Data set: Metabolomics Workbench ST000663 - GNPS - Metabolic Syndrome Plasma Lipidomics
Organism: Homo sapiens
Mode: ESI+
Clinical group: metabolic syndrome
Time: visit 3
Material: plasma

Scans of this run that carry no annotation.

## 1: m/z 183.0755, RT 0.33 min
65.0356:71 92.0451:113 109.0688:77 120.0375:59 123.0489:34 137.0625:999 165.0560:696

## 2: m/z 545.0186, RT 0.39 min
135.0029:436 186.9935:163 217.0164:146 217.0798:45 238.9964:124 268.9953:221 299.0096:999 320.9984:75 323.0396:41 381.0020:45 381.0255:60 381.0872:89 381.1538:89 402.9976:92 403.0131:69 463.0166:355 463.0820:49 485.0285:67 545.0170:667

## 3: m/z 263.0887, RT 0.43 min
83.0000:15 101.0097:91 104.9931:340 175.0813:87 180.8936:150 180.9819:66 181.0228:336 203.0544:117 203.1097:176 205.0988:24 263.0914:999

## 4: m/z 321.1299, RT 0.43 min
57.0373:22 91.0130:16 105.0309:13 125.0943:19 132.9038:15 149.0202:5 149.0788:5 157.0843:5 163.0830:11 171.0995:6 239.0031:117 239.0302:13 239.1077:20 239.1218:13 261.1143:7 280.0447:14 303.1376:15 303.1658:23 303.1762:8 321.1292:999

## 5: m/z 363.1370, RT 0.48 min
121.0644:21 163.1095:19 175.1057:16 183.1078:11 193.0942:11 217.1567:14 243.0679:34 267.1709:17 284.0089:21 287.2012:9 302.0208:11 302.0330:18 303.0937:79 303.1214:43 309.1847:14 325.1604:30 327.2417:20 328.2011:10 345.2031:23 346.0201:138 346.2299:13 363.1366:999

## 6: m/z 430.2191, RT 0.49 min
57.0355:68 81.0712:40 99.0824:119 119.0850:237 131.0723:75 147.0219:55 149.0343:112 155.1044:101 167.0452:59 171.1043:50 173.1159:184 191.0852:114 195.0350:54 229.1419:40 241.0835:38 247.1545:161 263.1007:99 339.1651:61 395.1805:59 413.1967:999 413.3002:48 430.2236:904

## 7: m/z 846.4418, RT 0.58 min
119.0859:135 135.0808:53 281.1386:115 295.1173:30 415.2102:999 432.2368:430 846.4389:136

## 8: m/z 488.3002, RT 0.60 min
74.0980:340 99.0535:17 119.0845:74 415.2075:156 453.2477:72 488.3010:999

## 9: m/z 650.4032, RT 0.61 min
119.0858:126 135.0804:33 203.1414:72 219.1738:999 236.1094:108 236.1668:43 236.2042:35 415.2190:472 432.2362:214 650.4064:880

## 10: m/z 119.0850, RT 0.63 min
51.0294:66 53.0465:30 59.0500:40 59.0690:23 65.0412:129 77.0419:291 78.0462:62 79.0590:46 91.0563:633 93.0743:53 103.0557:171 104.0639:119 115.0556:113 117.0729:157 119.0881:999

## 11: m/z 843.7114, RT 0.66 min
119.0878:202 135.0849:96 225.1856:62 282.1434:35 415.2092:713 415.2317:126 416.2123:999 421.2142:169 421.2409:42 429.2933:341 429.3305:85 429.3437:128 432.2360:620 433.2333:86 433.2514:364 437.1896:473 439.2361:86 453.1618:429 783.4005:58 826.4528:178

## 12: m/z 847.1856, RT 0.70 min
119.0863:141 135.0807:40 281.1385:65 415.2117:999 416.2157:211 432.2383:383 433.2416:118

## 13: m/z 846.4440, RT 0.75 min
119.0864:122 135.0811:42 281.1389:96 415.2105:999 432.2372:385 846.4396:116

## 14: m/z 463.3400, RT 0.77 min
107.0836:30 107.0898:90 119.0871:583 120.0864:213 135.0816:372 313.2171:103 349.2527:54 351.0419:273 377.2416:170 403.2141:117 407.1059:999 418.2094:536 427.3274:301 446.2163:62 463.3465:481

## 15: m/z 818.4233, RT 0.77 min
119.0865:105 281.1388:54 331.1315:103 387.1932:999 404.2201:195 415.2117:994 432.2386:338 801.3943:32 818.4233:322

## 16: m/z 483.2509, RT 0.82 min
69.0464:513 119.0838:301 131.0827:87 285.2604:55 297.2377:112 300.7396:56 303.2461:57 402.3474:174 402.3575:130 411.3137:165 412.3284:330 415.1984:66 415.2195:143 423.2254:434 429.3304:224 430.3450:628 447.3498:275 448.3501:664 465.3387:105 465.3611:595 466.3606:397 483.2487:999

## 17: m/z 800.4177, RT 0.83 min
119.0850:119 281.1353:70 313.1196:90 369.1818:385 386.2082:184 415.2112:999 432.2404:230

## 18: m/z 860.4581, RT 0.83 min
119.0847:70 133.1012:41 281.1343:45 295.1553:38 415.2115:244 429.2271:999 432.2370:88 446.2532:536 860.4508:203

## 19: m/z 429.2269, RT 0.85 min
83.0533:99 105.0745:42 107.0882:56 119.0858:765 133.0990:94 133.1039:322 133.1094:94 135.0800:378 313.1171:528 369.1780:52 429.2309:999

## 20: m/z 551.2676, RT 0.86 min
59.0629:76 119.0851:17 137.0678:51 282.9776:30 403.1029:42 417.0551:104 453.1649:75 491.1378:148 493.2001:23 513.1706:92 515.1807:36 534.3796:24 551.2651:999

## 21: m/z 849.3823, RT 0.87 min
415.2097:47 416.2151:128 417.2189:81 418.2207:39 435.1772:578 435.2365:33 437.1930:999 849.3782:328

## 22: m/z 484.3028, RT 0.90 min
88.1143:627 100.1143:66 171.1153:23 173.1372:24 263.2051:39 277.2141:50 279.2481:50 291.2382:31 305.2068:31 315.2348:32 343.2637:44 355.2030:45 371.3382:46 389.3387:189 403.3598:390 404.0901:48 413.3418:329 431.3083:37 431.3519:584 449.3584:587 467.3690:303 484.3061:999

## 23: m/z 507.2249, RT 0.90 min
111.0939:122 165.0300:42 181.0247:44 267.2112:35 331.1292:402 339.0446:60 339.2500:140 358.9943:103 377.0894:211 387.1902:64 387.2082:43 395.1028:108 421.1961:89 451.1648:999 471.3419:47 489.2841:48 507.2180:98

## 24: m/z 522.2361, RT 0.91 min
260.9938:67 337.0257:132 393.0858:480 449.1489:999 505.2140:47 522.2368:112

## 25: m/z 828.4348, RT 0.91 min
119.0866:210 247.1360:58 263.1276:130 397.2008:882 399.2145:31 414.2274:999 415.2114:387 416.2486:32 432.2380:169 460.2725:38 828.4348:233

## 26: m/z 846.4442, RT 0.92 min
119.0862:96 281.1387:82 415.2110:999 432.2372:306 846.4366:101

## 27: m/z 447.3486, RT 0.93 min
94.0884:53 107.0865:43 119.0841:354 120.0891:428 129.0571:94 133.0667:190 133.1001:428 134.1018:64 135.0821:48 149.0963:185 175.0135:36 238.9336:128 282.1327:277 296.1214:189 296.1500:47 299.2303:48 365.1436:53 387.2067:162 411.3234:223 416.2260:112 429.3160:114 430.2366:999

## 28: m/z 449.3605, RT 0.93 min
163.0152:38 260.9961:197 337.0247:305 393.0876:999 413.3416:92 431.3483:47

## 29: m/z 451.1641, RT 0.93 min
119.0846:79 120.0886:63 135.0802:16 165.0310:54 175.0154:82 181.0211:22 227.0442:16 231.0784:27 275.0651:15 275.0787:17 313.1229:18 321.0255:38 331.1285:295 339.0320:23 369.1852:16 377.0855:98 387.1955:100 395.1012:222 433.1582:126 433.1814:43 434.1809:192 451.1646:999

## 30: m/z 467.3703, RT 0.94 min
269.1891:81 291.2234:84 316.0987:129 337.0312:218 338.0260:236 351.0971:228 385.3441:175 389.3454:136 393.0733:78 394.0881:553 395.3290:79 403.3518:205 407.1589:180 407.1872:180 407.2327:100 413.3380:409 413.3555:208 431.3549:999 449.3645:594 450.1395:87 450.1603:329 467.3668:670

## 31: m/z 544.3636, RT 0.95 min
88.1134:321 102.1301:29 104.1058:15 124.9942:13 146.1204:16 184.0717:110 185.0755:59 186.0853:22 239.1672:17 261.1252:14 277.2146:11 424.1455:10 438.2049:18 484.1667:46 489.1266:11 508.2247:11 526.3016:22 544.3599:999

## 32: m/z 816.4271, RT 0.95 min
119.0860:159 133.0645:75 251.1274:337 261.1111:49 263.1262:37 281.1382:104 295.1165:33 385.2031:260 397.2002:59 402.2281:235 415.2113:999 432.2385:440 437.1887:32 438.2110:33 439.2493:104 457.2582:175 474.2832:113 816.4315:237

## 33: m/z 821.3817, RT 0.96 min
407.1822:889 423.2130:47 437.1958:999 479.2342:33 821.3900:317

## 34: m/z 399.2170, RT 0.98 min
119.0859:999 120.0899:56 131.0991:39 135.0790:105 175.0599:120 199.0737:64 220.1295:50 235.1455:226 256.9631:64 266.1363:74 287.1082:77 299.1530:137 338.9690:31 338.9919:63 399.2148:405

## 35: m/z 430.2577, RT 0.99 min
81.0361:31 88.1136:212 107.0834:35 111.0434:85 119.0843:150 133.0646:999 135.0820:109 251.1318:260 261.1133:55 263.1290:55 279.1226:492 395.1960:51 413.1865:285 413.2056:488 430.2557:368

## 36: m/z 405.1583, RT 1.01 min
133.0609:52 134.0698:157 141.0956:107 175.0181:194 212.9358:33 227.0424:153 238.9158:280 293.0377:785 345.1469:126 349.0988:999 387.3271:89

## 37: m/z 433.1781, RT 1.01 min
91.0520:47 105.0716:32 107.0850:66 108.0879:36 111.0463:78 119.0859:742 120.0882:234 133.0639:104 135.0804:255 136.0858:68 281.1370:98 282.1400:83 398.2095:84 415.2081:127 416.2163:999 433.1821:268

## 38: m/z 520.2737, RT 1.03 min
88.1139:72 104.1104:32 184.0708:81 184.0833:34 185.0748:54 186.0770:60 217.1016:107 297.1262:49 447.1743:58 501.3008:53 502.3219:32 503.2314:999 520.2755:128

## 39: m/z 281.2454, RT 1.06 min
57.0722:375 67.0584:300 71.0884:289 81.0779:288 98.9735:883 107.0847:213 133.0641:264 135.0821:398 141.1299:163 147.0641:333 149.0212:323 150.0250:280 151.0278:999 158.9922:634 159.0293:375 159.0424:231 161.0024:551 185.0909:187 219.0974:271 253.2565:218 264.0981:557 281.2416:881

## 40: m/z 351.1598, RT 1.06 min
133.0278:112 133.0616:37 193.0638:572 202.0783:77 203.0866:92 215.0845:166 221.0882:96 221.0939:112 231.0795:181 233.0610:187 233.0858:99 234.0619:33 249.0472:51 259.0777:171 277.0827:999 295.1006:93 333.1883:79

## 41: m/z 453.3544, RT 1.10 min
59.0617:147 193.0059:199 194.0160:133 305.1476:999 306.1384:834 333.1425:261 389.3452:752 417.3260:438 435.3271:99 435.3527:597 436.1874:100 436.2744:398 436.3333:199

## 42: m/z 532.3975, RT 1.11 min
89.0598:114 118.0839:153 119.0801:75 131.0789:63 133.0856:221 165.0890:53 177.1127:128 179.1082:128 233.1898:188 244.1714:64 262.1789:177 277.2146:326 287.1658:46 310.2401:72 321.2434:98 403.2245:124 459.2335:191 476.2313:179 515.2981:124 515.3301:62 515.3614:999 515.3953:62

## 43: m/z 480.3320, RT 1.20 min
71.0874:75 89.0634:67 121.0635:103 133.0859:88 207.0364:93 209.1205:58 221.1380:96 223.0601:54 247.2044:127 281.0545:135 287.1801:55 291.2347:216 297.0789:83 399.3340:65 408.7474:157 419.1779:99 420.1875:196 427.3208:100 445.3379:213 463.3452:174 471.8250:396 480.3336:999

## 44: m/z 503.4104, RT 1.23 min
89.0656:38 91.0518:35 119.0845:71 133.0874:89 133.1035:37 161.1342:31 217.1525:48 281.2410:68 289.1922:55 331.2801:111 337.0053:60 361.2929:31 362.2767:999 362.3109:62 444.2809:34 486.2876:54 486.3872:161 494.3279:154 494.3629:36 494.8369:72 503.4072:327

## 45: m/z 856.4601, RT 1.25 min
133.0633:144 133.0848:60 177.1266:94 231.1003:139 233.1154:193 249.1113:999 275.1716:84 291.1584:423 291.2338:154 293.2263:61 309.1697:692 383.1848:95 397.2025:181 414.2191:57 425.2325:699 442.2589:67 460.2672:550 838.5385:81 838.5732:69 839.5561:276 839.5890:140 856.4612:107

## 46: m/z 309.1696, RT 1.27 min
105.0713:139 131.0789:52 133.0662:857 141.0972:107 159.1163:171 162.9443:115 184.0718:61 187.1154:231 201.0959:288 231.0990:999 249.1116:178

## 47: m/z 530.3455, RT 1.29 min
88.1114:503 105.0735:57 121.1038:31 137.1289:131 179.1440:75 181.1547:113 184.0756:76 245.2232:175 249.1083:176 263.2423:204 281.2444:999 299.2534:458 299.2751:97 307.1971:147 317.2686:547 389.2646:495 459.3873:60 479.1919:183 497.1939:280 520.3301:255

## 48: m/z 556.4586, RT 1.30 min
163.1468:54 205.1605:41 223.1646:164 279.2242:59 293.2452:49 361.2660:54 371.2271:75 373.0905:41 375.3593:75 391.3548:189 415.2753:87 421.3274:116 467.3874:46 485.4123:133 496.1381:63 503.4133:220 514.3354:48 521.4221:999 521.4603:145 539.3567:123 539.4390:656 556.4601:64

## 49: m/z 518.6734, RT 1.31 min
88.1152:185 104.1069:241 119.0829:229 159.1186:99 165.0378:67 184.0737:999 231.1490:120 399.2490:157 421.3596:162 438.3788:110 455.1960:580 459.2410:112 473.1975:799 483.3023:231 496.7737:117 500.3204:176 500.3802:499 501.2721:881 502.3191:235

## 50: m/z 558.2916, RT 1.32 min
86.0981:12 104.1092:57 162.9449:21 184.0730:20 184.0814:14 282.0400:8 319.1939:97 443.1864:51 443.2049:10 455.1801:22 499.2161:137 502.2634:114 558.2908:999

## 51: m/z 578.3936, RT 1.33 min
104.1065:33 184.0720:207 395.1092:47 451.1615:71 502.3266:91 520.3385:999 561.2692:70 578.3852:102

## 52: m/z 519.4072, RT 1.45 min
86.0970:45 146.9822:288 147.9860:48 184.0739:51 258.2499:56 313.2726:118 314.2755:458 399.1791:89 403.3519:114 405.3052:38 451.1613:31 459.2439:150 460.2486:999 465.3692:121 483.3882:70 501.3925:257

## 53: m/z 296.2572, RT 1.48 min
57.0711:40 149.0233:999 167.0354:92 184.0182:151 205.0834:186 205.1085:38 240.0838:103 279.1581:93 279.1763:119 279.2332:74 296.2615:618

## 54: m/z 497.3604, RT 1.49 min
124.9996:48 184.0733:999 185.0762:296 479.3319:109

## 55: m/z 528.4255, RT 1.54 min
88.1120:459 153.1276:43 175.1460:39 216.0602:35 279.2330:62 339.2941:36 387.2891:999 475.3758:39 510.2932:308 511.4008:82 528.4268:703

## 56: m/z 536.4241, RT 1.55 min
104.1082:64 231.2154:64 241.1991:58 277.2153:56 279.2347:91 281.0508:174 369.2760:81 371.2948:63 387.3307:61 389.3275:74 403.3600:103 405.2976:171 415.0260:95 419.3178:67 465.3744:252 477.2300:165 480.2872:108 483.3871:182 501.3950:999 503.1143:143 518.4160:53 519.4071:896

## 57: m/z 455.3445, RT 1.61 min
59.0607:209 258.2489:28 313.2750:91 314.2732:641 437.2725:108 455.3502:999

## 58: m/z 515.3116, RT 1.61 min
86.0978:12 104.1063:109 162.9471:22 184.0741:21 236.9861:24 254.9896:13 295.1930:12 313.2720:30 316.9561:31 359.1789:25 419.1667:24 419.1982:21 431.1668:9 431.1895:38 449.1969:32 475.2121:38 476.7699:13 478.2585:49 478.2780:33 478.3280:181 485.7760:44 515.3139:999

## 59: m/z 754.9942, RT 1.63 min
104.1086:95 184.0732:78 426.3655:37 428.3695:42 459.2486:211 478.3287:126 496.3377:739 497.3403:31 518.3202:999 754.9902:835

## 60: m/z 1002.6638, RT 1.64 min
104.1079:10 184.0728:6 478.3263:5 496.3352:66 510.3497:8 518.3199:36 754.9753:5 991.6764:121 1002.6580:999
